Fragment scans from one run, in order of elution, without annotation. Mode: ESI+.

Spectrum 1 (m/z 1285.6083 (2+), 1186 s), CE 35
1225.416 ... 1000
1224.395 ... 559
606.418 ... 318
1122.354 ... 260
607.460 ... 199
768.431 ... 158
769.493 ... 133
1123.443 ... 123
1267.568 ... 109
1266.662 ... 83
1207.511 ... 80
1062.343 ... 68
1206.496 ... 55
1063.427 ... 42
1093.540 ... 42
588.434 ... 38
828.197 ... 32
829.318 ... 31

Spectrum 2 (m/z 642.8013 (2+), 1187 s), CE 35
624.334 ... 1000
625.227 ... 714
614.331 ... 414
430.235 ... 367
610.341 ... 148
606.288 ... 126
598.213 ... 114
429.207 ... 114
398.364 ... 107
448.280 ... 103
195.027 ... 100
599.080 ... 78
466.100 ... 69
615.171 ... 67
601.474 ... 60
478.362 ... 59
513.305 ... 58
584.188 ... 57
480.208 ... 56
449.429 ... 51
569.391 ... 51
326.256 ... 48
437.285 ... 47
358.253 ... 45
607.454 ... 45
481.400 ... 42
327.722 ... 42
570.374 ... 41
585.310 ... 40
567.478 ... 38
823.978 ... 37
467.622 ... 36
427.137 ... 34
603.037 ... 33
306.910 ... 32
543.443 ... 32

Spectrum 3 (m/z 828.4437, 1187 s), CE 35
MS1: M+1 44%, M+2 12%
768.382 ... 1000
666.325 ... 137
606.304 ... 83
810.491 ... 57
750.390 ... 50

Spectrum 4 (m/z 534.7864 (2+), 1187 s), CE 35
517.216 ... 1000
516.072 ... 271
372.198 ... 240
387.164 ... 197
498.975 ... 181
191.220 ... 86
485.113 ... 83
736.503 ... 83
369.241 ... 71
308.178 ... 53
501.437 ... 50
314.975 ... 48
286.201 ... 47
679.920 ... 46
519.198 ... 46
518.135 ... 42
473.299 ... 40
671.602 ... 39
411.588 ... 38
331.099 ... 37
247.159 ... 35
215.316 ... 33
306.157 ... 33
209.067 ... 33
477.266 ... 33
239.209 ... 30

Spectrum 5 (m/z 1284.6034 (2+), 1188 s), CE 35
1224.440 ... 1000
606.325 ... 287
768.389 ... 179
1266.469 ... 102
1206.452 ... 72
1122.404 ... 50
1062.432 ... 44
828.411 ... 39
666.379 ... 38
588.453 ... 37
1092.506 ... 31

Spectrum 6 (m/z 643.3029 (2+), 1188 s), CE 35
625.308 ... 1000
431.222 ... 91
611.116 ... 79
599.279 ... 78
520.361 ... 75
493.143 ... 74
444.937 ... 72
615.365 ... 68
612.975 ... 59
495.110 ... 58
607.508 ... 58
586.602 ... 53
505.303 ... 50
552.501 ... 50
522.148 ... 49
541.404 ... 49
874.160 ... 48
581.120 ... 47
775.693 ... 47
315.050 ... 43
344.422 ... 40
481.507 ... 38
626.442 ... 36
478.294 ... 36
413.272 ... 33
398.989 ... 33
449.272 ... 32
369.257 ... 31

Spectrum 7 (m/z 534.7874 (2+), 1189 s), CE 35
517.283 ... 1000
516.242 ... 600
372.193 ... 209
387.078 ... 202
371.502 ... 151
209.133 ... 132
210.160 ... 130
499.220 ... 124
354.070 ... 106
702.514 ... 91
192.128 ... 87
594.107 ... 67
1030.589 ... 65
468.351 ... 63
457.603 ... 60
326.178 ... 54
294.265 ... 52
736.206 ... 47
803.516 ... 46
437.653 ... 45
352.906 ... 44
448.101 ... 44
366.871 ... 42
323.230 ... 38
413.190 ... 37
899.259 ... 37
462.444 ... 36
295.183 ... 35
395.888 ... 34
766.383 ... 34
297.267 ... 32
370.274 ... 32
504.155 ... 30

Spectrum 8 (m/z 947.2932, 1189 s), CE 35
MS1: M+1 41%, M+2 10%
785.077 ... 1000
331.108 ... 880
493.048 ... 234
315.147 ... 43

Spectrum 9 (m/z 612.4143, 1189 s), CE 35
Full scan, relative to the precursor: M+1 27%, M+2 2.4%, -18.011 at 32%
594.415 ... 1000
451.285 ... 139
450.259 ... 132
400.274 ... 116
580.192 ... 113
399.183 ... 90
398.284 ... 84
397.225 ... 49
449.238 ... 38
437.212 ... 36

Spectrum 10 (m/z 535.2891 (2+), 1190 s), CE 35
517.170 ... 1000
736.657 ... 694
387.585 ... 241
802.464 ... 221
491.260 ... 202
510.056 ... 172
727.907 ... 171
396.305 ... 161
1031.715 ... 145
499.157 ... 101
902.315 ... 100
461.358 ... 89
591.532 ... 89
373.079 ... 88
380.135 ... 88
383.540 ... 84
519.964 ... 84
429.147 ... 83
737.418 ... 78
480.850 ... 72
456.025 ... 68
356.259 ... 67
1030.690 ... 67
354.682 ... 67
305.238 ... 66
698.915 ... 63
355.358 ... 63
447.235 ... 54
446.236 ... 52
481.517 ... 52
595.398 ... 49
185.116 ... 48
199.974 ... 46
370.006 ... 44
903.303 ... 44
160.224 ... 43

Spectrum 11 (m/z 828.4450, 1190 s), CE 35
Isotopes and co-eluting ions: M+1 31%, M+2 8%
768.344 ... 1000
666.377 ... 223
810.316 ... 166
750.408 ... 147
606.285 ... 113

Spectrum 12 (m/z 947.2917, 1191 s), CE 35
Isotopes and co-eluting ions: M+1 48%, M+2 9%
785.047 ... 1000
331.093 ... 798
492.969 ... 229
315.160 ... 54

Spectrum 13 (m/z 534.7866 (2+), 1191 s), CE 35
372.050 ... 1000
516.332 ... 818
517.263 ... 658
209.319 ... 547
210.187 ... 538
498.200 ... 329
594.174 ... 329
371.043 ... 325
387.123 ... 291
485.367 ... 275
192.135 ... 208
354.231 ... 206
395.335 ... 172
576.622 ... 166
369.237 ... 163
191.109 ... 128
456.023 ... 109
341.400 ... 102
519.793 ... 101
499.149 ... 85
507.312 ... 84
387.904 ... 82
410.725 ... 81
308.036 ... 81
385.230 ... 79
264.978 ... 77
377.240 ... 74
372.789 ... 72
469.627 ... 69
267.444 ... 66
467.458 ... 64
472.387 ... 62
687.090 ... 61
462.309 ... 60
504.523 ... 60
325.555 ... 59

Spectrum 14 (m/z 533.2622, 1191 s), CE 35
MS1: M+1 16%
370.853 ... 1000
209.193 ... 618
515.210 ... 449
191.198 ... 248
497.286 ... 177
473.202 ... 171
523.708 ... 167
503.238 ... 162
474.861 ... 145
497.914 ... 133
353.370 ... 118
307.333 ... 116
514.280 ... 103
363.758 ... 102
401.159 ... 102
417.181 ... 101
466.317 ... 95
467.843 ... 85
271.100 ... 84
431.107 ... 78
496.464 ... 68
253.057 ... 61
222.281 ... 60
412.301 ... 58
450.326 ... 55
411.296 ... 53
319.233 ... 48
295.141 ... 41
323.352 ... 41
163.125 ... 39
351.103 ... 39
288.238 ... 38
426.872 ... 38
446.704 ... 38
204.949 ... 37
176.796 ... 37

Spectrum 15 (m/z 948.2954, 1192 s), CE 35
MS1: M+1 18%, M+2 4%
331.125 ... 1000
786.164 ... 942
785.104 ... 670
332.159 ... 360
493.057 ... 238
494.065 ... 149
315.105 ... 64

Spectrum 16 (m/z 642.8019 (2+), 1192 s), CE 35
625.241 ... 1000
624.230 ... 845
430.250 ... 310
614.193 ... 301
610.385 ... 195
606.323 ... 173
598.337 ... 153
429.158 ... 139
397.248 ... 104
449.192 ... 98
585.554 ... 94
481.375 ... 93
615.210 ... 87
613.523 ... 83
195.252 ... 72
480.246 ... 69
485.570 ... 68
478.232 ... 64
612.522 ... 63
317.554 ... 59
466.510 ... 54
260.544 ... 53
599.388 ... 50
561.183 ... 47
438.277 ... 47
254.329 ... 45
413.368 ... 43
431.327 ... 43
467.996 ... 42
365.243 ... 37
344.220 ... 37
588.375 ... 37
414.279 ... 36
567.107 ... 35
555.265 ... 34
283.174 ... 34

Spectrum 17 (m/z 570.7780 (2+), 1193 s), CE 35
541.534 ... 1000
561.626 ... 180
552.209 ... 90
482.810 ... 79
408.523 ... 62
505.779 ... 53
542.385 ... 37

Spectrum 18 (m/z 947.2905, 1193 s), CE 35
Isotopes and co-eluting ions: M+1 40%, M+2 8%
785.068 ... 1000
331.093 ... 875
493.129 ... 236
315.130 ... 68

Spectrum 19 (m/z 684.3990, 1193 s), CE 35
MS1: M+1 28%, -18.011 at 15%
666.327 ... 1000
624.359 ... 532
653.450 ... 277
522.239 ... 255
476.722 ... 243
535.789 ... 220
652.608 ... 174
456.226 ... 168
657.266 ... 120
527.261 ... 117
342.121 ... 117
478.430 ... 116
619.418 ... 115
649.249 ... 111
537.869 ... 100
622.822 ... 100
487.117 ... 96
623.500 ... 88
443.369 ... 85
387.832 ... 77
360.271 ... 73
548.902 ... 71
311.212 ... 69
630.469 ... 69
513.695 ... 68
421.279 ... 65
472.281 ... 61
531.765 ... 57
386.317 ... 55
506.112 ... 54
517.964 ... 51
334.413 ... 51
340.851 ... 49
559.262 ... 48
388.443 ... 48
490.724 ... 46

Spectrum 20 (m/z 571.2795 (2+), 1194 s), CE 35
541.870 ... 1000
561.712 ... 123
540.018 ... 119
505.992 ... 90
409.034 ... 82
553.461 ... 73
548.883 ... 57
483.290 ... 45
506.944 ... 35
492.441 ... 33
487.449 ... 31

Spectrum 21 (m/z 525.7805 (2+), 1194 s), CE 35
507.291 ... 1000
511.503 ... 565
508.247 ... 546
363.183 ... 476
461.104 ... 423
266.991 ... 415
489.137 ... 412
257.178 ... 389
480.120 ... 335
394.715 ... 333
709.081 ... 285
383.300 ... 273
510.056 ... 270
479.318 ... 269
915.602 ... 248
453.273 ... 243
552.773 ... 226
494.449 ... 213
241.177 ... 206
900.870 ... 200
465.065 ... 193
353.002 ... 181
875.555 ... 179
379.212 ... 174
592.617 ... 171
181.938 ... 164
309.092 ... 164
417.231 ... 157
351.016 ... 155
517.174 ... 143
177.138 ... 142
345.240 ... 137
471.303 ... 132
296.786 ... 132
401.836 ... 129
225.123 ... 119

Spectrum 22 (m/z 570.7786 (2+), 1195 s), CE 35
541.516 ... 1000
539.674 ... 115
552.292 ... 89
561.208 ... 85
505.742 ... 61
483.030 ... 56
561.888 ... 47
492.531 ... 36
553.454 ... 36
491.884 ... 35
408.717 ... 31

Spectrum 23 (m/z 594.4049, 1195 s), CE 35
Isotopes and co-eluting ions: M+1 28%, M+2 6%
576.404 ... 1000

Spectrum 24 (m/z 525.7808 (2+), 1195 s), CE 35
507.322 ... 1000
508.313 ... 987
489.292 ... 456
444.401 ... 274
450.160 ... 214
327.091 ... 213
429.788 ... 178
314.903 ... 154
493.185 ... 148
460.612 ... 139
237.461 ... 136
411.130 ... 136
445.390 ... 135
298.999 ... 116
517.350 ... 115
495.173 ... 105
466.028 ... 92
336.266 ... 89
345.001 ... 89
481.500 ... 89
225.133 ... 89
395.411 ... 86
321.898 ... 80
176.357 ... 80
377.860 ... 73
689.344 ... 71
436.281 ... 69
350.666 ... 63
477.634 ... 59
353.001 ... 57
245.298 ... 57
408.144 ... 52
410.122 ... 51
209.422 ... 49
396.521 ... 48
322.568 ... 46

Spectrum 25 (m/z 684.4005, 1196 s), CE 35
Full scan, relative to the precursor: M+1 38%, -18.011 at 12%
666.338 ... 1000
624.217 ... 568
637.036 ... 308
630.228 ... 277
535.658 ... 267
522.116 ... 259
536.333 ... 233
486.935 ... 198
602.683 ... 189
485.845 ... 186
661.849 ... 169
622.336 ... 156
603.535 ... 134
640.508 ... 128
554.464 ... 125
325.184 ... 121
473.992 ... 117
436.134 ... 115
649.173 ... 114
441.019 ... 107
571.856 ... 99
504.327 ... 88
524.138 ... 86
428.821 ... 84
505.143 ... 71
515.967 ... 70
360.106 ... 70
606.468 ... 69
636.122 ... 68
648.271 ... 65
526.944 ... 64
488.351 ... 59
425.279 ... 56
605.375 ... 54
624.856 ... 54
336.396 ... 51

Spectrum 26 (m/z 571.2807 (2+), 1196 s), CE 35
541.833 ... 1000
542.516 ... 183
408.978 ... 131
506.303 ... 113
562.154 ... 97
492.422 ... 91
513.791 ... 68
449.618 ... 61
483.569 ... 55
539.704 ... 51
553.251 ... 47
915.430 ... 35
367.708 ... 31

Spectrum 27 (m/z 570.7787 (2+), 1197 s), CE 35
541.538 ... 1000
561.666 ... 196
542.400 ... 104
552.361 ... 92
408.251 ... 68
482.796 ... 47
491.847 ... 38
539.427 ... 38
505.930 ... 37

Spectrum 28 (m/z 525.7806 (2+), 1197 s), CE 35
507.018 ... 1000
489.208 ... 354
363.343 ... 290
402.229 ... 263
444.113 ... 224
493.880 ... 168
471.331 ... 166
403.266 ... 164
265.336 ... 129
342.534 ... 105
427.094 ... 94
453.119 ... 86
383.907 ... 84
429.107 ... 80
480.284 ... 78
887.215 ... 78
229.738 ... 73
682.540 ... 72
462.057 ... 71
490.415 ... 69
404.275 ... 66
204.393 ... 65
369.061 ... 61
883.628 ... 60
472.568 ... 56
508.403 ... 56
497.131 ... 55
477.101 ... 54
335.411 ... 54
507.789 ... 54
392.186 ... 52
491.503 ... 49
302.696 ... 47
544.539 ... 46
389.354 ... 45
412.824 ... 45

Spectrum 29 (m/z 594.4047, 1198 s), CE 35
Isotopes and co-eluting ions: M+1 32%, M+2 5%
576.342 ... 1000

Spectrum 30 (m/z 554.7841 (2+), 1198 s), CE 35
536.258 ... 1000
545.201 ... 948
547.909 ... 498
691.680 ... 412
532.856 ... 398
690.783 ... 371
482.384 ... 352
682.451 ... 317
576.203 ... 295
631.403 ... 295
518.365 ... 289
494.150 ... 234
392.082 ... 223
539.482 ... 220
426.459 ... 200
467.111 ... 197
733.229 ... 188
633.195 ... 186
500.415 ... 165
1062.395 ... 151
423.336 ... 140
368.454 ... 135
457.543 ... 128
671.802 ... 126
358.299 ... 125
541.763 ... 123
528.664 ... 122
537.268 ... 120
735.416 ... 120
380.852 ... 118
455.181 ... 116
533.959 ... 113
393.468 ... 108
1049.808 ... 106
491.404 ... 104
530.911 ... 104

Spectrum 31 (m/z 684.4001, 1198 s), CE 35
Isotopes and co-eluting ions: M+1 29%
666.152 ... 1000
624.522 ... 759
522.164 ... 629
636.974 ... 594
554.410 ... 281
487.034 ... 244
597.959 ... 235
639.991 ... 235
623.786 ... 231
606.320 ... 227
508.230 ... 193
504.285 ... 191
604.800 ... 191
535.872 ... 190
444.053 ... 187
674.567 ... 178
652.173 ... 156
648.901 ... 142
644.102 ... 140
552.328 ... 125
563.276 ... 121
325.160 ... 118
578.644 ... 116
573.418 ... 111
666.826 ... 105
602.819 ... 103
436.241 ... 102
516.831 ... 96
324.362 ... 96
527.675 ... 95
360.678 ... 89
648.109 ... 87
500.274 ... 85
429.488 ... 83
419.215 ... 82
582.317 ... 80

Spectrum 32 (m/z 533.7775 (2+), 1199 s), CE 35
515.158 ... 1000
209.283 ... 453
371.347 ... 451
497.180 ... 247
516.269 ... 242
353.245 ... 200
352.418 ... 156
427.517 ... 154
386.456 ... 149
486.791 ... 131
370.542 ... 126
201.284 ... 125
471.709 ... 124
473.635 ... 121
937.553 ... 119
412.235 ... 106
357.218 ... 103
394.407 ... 102
339.930 ... 97
283.181 ... 90
412.900 ... 89
482.223 ... 89
584.185 ... 89
379.121 ... 87
393.052 ... 85
388.816 ... 80
501.649 ... 78
444.408 ... 75
223.178 ... 75
253.422 ... 75
382.090 ... 74
463.677 ... 73
935.344 ... 72
337.219 ... 72
387.313 ... 71
336.148 ... 69

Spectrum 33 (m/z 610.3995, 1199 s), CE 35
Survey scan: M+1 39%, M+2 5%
592.377 ... 1000

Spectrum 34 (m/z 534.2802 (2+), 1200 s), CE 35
387.269 ... 1000
372.231 ... 449
340.683 ... 314
517.003 ... 293
515.966 ... 271
431.888 ... 260
293.915 ... 186
498.520 ... 166
609.796 ... 164
442.553 ... 162
511.108 ... 162
395.670 ... 146
801.401 ... 140
430.057 ... 136
526.285 ... 136
506.398 ... 131
384.362 ... 127
404.159 ... 123
853.263 ... 118
658.365 ... 114
273.245 ... 114
836.183 ... 112
488.433 ... 112
284.135 ... 103
457.273 ... 101
357.939 ... 93
209.814 ... 91
314.138 ... 89
471.240 ... 88
366.218 ... 87
322.136 ... 79
504.071 ... 72
474.241 ... 70
354.567 ... 69
490.176 ... 66
412.363 ... 64

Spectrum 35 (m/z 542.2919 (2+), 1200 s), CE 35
457.169 ... 1000
524.239 ... 680
737.310 ... 393
247.123 ... 335
248.138 ... 330
526.540 ... 261
519.647 ... 223
520.923 ... 210
582.631 ... 208
510.460 ... 195
368.274 ... 187
476.842 ... 168
532.636 ... 158
380.279 ... 153
528.240 ... 147
774.127 ... 147
377.499 ... 137
730.553 ... 108
455.891 ... 105
346.180 ... 96
506.122 ... 92
475.980 ... 91
641.046 ... 88
300.259 ... 84
343.107 ... 83
288.102 ... 82
875.560 ... 81
583.974 ... 79
216.253 ... 75
562.574 ... 74
498.378 ... 65
512.171 ... 64
183.357 ... 63
271.352 ... 63
899.406 ... 62
218.993 ... 61

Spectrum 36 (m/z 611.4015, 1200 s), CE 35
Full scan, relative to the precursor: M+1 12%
593.403 ... 1000
303.135 ... 37

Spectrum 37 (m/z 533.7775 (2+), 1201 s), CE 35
371.198 ... 1000
515.240 ... 803
516.529 ... 518
473.211 ... 336
501.170 ... 220
341.651 ... 219
359.104 ... 189
353.049 ... 186
462.049 ... 177
307.362 ... 170
689.448 ... 167
477.772 ... 164
524.327 ... 164
484.827 ... 150
497.161 ... 147
372.437 ... 146
324.253 ... 144
490.585 ... 127
370.277 ... 123
249.250 ... 116
313.226 ... 115
233.103 ... 108
377.374 ... 105
369.275 ... 102
209.334 ... 99
295.497 ... 98
365.287 ... 97
444.266 ... 97
692.132 ... 95
453.108 ... 89
489.447 ... 86
443.285 ... 86
412.748 ... 85
576.685 ... 84
479.251 ... 84
479.917 ... 83

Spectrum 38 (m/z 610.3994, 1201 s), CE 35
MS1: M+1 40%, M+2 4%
592.408 ... 1000

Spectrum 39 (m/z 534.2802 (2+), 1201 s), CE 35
387.250 ... 1000
516.148 ... 353
372.241 ... 285
525.115 ... 228
294.102 ... 221
556.903 ... 187
502.396 ... 169
362.305 ... 168
517.189 ... 165
498.308 ... 153
560.675 ... 151
409.744 ... 150
307.190 ... 148
404.988 ... 126
369.352 ... 120
376.148 ... 120
499.038 ... 100
284.093 ... 98
453.304 ... 97
353.174 ... 90
281.127 ... 88
341.171 ... 83
414.342 ... 82
299.122 ... 79
395.196 ... 76
370.292 ... 73
488.444 ... 73
472.588 ... 71
392.268 ... 68
900.448 ... 67
490.284 ... 66
413.249 ... 62
430.771 ... 60
635.493 ... 58
442.079 ... 58
1028.653 ... 56

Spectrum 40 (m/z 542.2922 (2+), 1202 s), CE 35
510.477 ... 1000
737.988 ... 861
524.147 ... 708
736.909 ... 603
520.139 ... 553
380.435 ... 509
457.329 ... 339
394.929 ... 335
516.265 ... 294
342.350 ... 281
681.596 ... 277
476.372 ... 270
435.280 ... 268
248.157 ... 256
455.239 ... 249
491.852 ... 243
684.447 ... 242
343.119 ... 242
247.103 ... 231
318.742 ... 217
526.533 ... 207
310.237 ... 194
457.962 ... 191
154.187 ... 186
1013.068 ... 182
254.156 ... 175
469.732 ... 164
432.887 ... 162
584.230 ... 156
407.994 ... 138
429.307 ... 127
943.173 ... 125
198.349 ... 120
680.644 ... 112
506.138 ... 107
230.269 ... 106

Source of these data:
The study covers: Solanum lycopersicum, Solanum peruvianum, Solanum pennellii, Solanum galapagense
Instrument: LTQ-FT (Thermo Fisher Scientific)
This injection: organism: Solanum peruvianum; cultivar: LA0372; tissue: fruit
Study: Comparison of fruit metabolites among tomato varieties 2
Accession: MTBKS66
